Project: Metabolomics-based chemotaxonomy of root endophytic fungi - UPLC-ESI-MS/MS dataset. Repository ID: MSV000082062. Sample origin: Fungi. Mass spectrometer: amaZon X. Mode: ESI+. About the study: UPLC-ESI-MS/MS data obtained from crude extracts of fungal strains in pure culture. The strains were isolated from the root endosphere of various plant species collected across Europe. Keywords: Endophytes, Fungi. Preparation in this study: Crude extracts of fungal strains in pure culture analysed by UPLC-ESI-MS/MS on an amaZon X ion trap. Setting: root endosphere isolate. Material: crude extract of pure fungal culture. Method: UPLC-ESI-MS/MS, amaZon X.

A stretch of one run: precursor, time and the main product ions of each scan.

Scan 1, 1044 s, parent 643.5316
strong (>30%): 215.8966 284.8030 288.8648 360.1469 378.1554 474.8965 490.9591 505.2084 529.5579 543.1292 547.8928 553.9291 559.0447 559.8658 560.8131 561.0062 561.9592 595.1156 596.3030 597.2090 598.3964 608.4282 623.0355 623.4026 623.7471 625.0585
medium (5-30%): 241.0490 369.9265 396.9274 425.9896 455.9860 558.1733 610.9266 611.8329 623.1795
weak (<5%): 300.1979

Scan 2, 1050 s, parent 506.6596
strong (>30%): 268.1568
medium (5-30%): 256.1024 266.1331 269.2093 341.9819 343.9323 422.9975
weak (<5%): 267.1323 340.9195 381.0488 420.8671 424.0086 424.8774

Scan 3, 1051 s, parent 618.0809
strong (>30%): 435.2719 510.5847 533.8969 535.4905 540.9595 555.2112 599.2020 600.9914
medium (5-30%): 290.9284 426.2665 536.4610 577.5800 583.1461 613.0220

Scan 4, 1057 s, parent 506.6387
strong (>30%): 268.1754
medium (5-30%): 206.1785 212.9691 226.1155 266.1381 269.2078 338.8655 341.9865 342.9480 343.9901 366.3512 397.8967 399.8653 422.0288 424.0015
weak (<5%): 184.0845 240.9282 267.1781 341.0268 380.0534 425.9377

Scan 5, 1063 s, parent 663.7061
strong (>30%): 495.1171 551.1619 552.2183 607.3380
medium (5-30%): 332.0531 333.8980 425.0215 427.0846 496.0618 549.8344 581.0125 604.3655 607.8177 608.2950 634.6465 636.8654 647.3433 648.4173
weak (<5%): 264.1465 305.8968 422.7561 450.0567 543.2407 558.1801 585.5536 635.2091

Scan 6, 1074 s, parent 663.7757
strong (>30%): 551.2054 607.3129 608.2275
medium (5-30%): 313.1155 333.9706 369.3989 382.7087 427.7429 438.9286 456.5535 465.7719 493.1696 495.0315 496.0960 552.1986 580.8389 587.2106 621.5880 643.4281 649.4596
weak (<5%): 333.0842 333.3400 378.8080 495.8347 536.0214 562.7712 563.9590 591.2902 601.5524 647.4277

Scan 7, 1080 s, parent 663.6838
strong (>30%): 495.0346 551.1447 552.1837 607.3141 608.3637
medium (5-30%): 249.8966 266.0734 268.9593 311.7094 334.0218 335.1074 379.7404 491.5220 496.0565 496.4095 523.0222 535.6785 544.3351 550.7363 551.6369 553.2095 576.3039 581.0837 581.6785 585.3357 589.7099 604.0850 605.9946 607.0416 615.8658 616.1829 622.5533 625.3978 633.2318 647.3205 648.3454
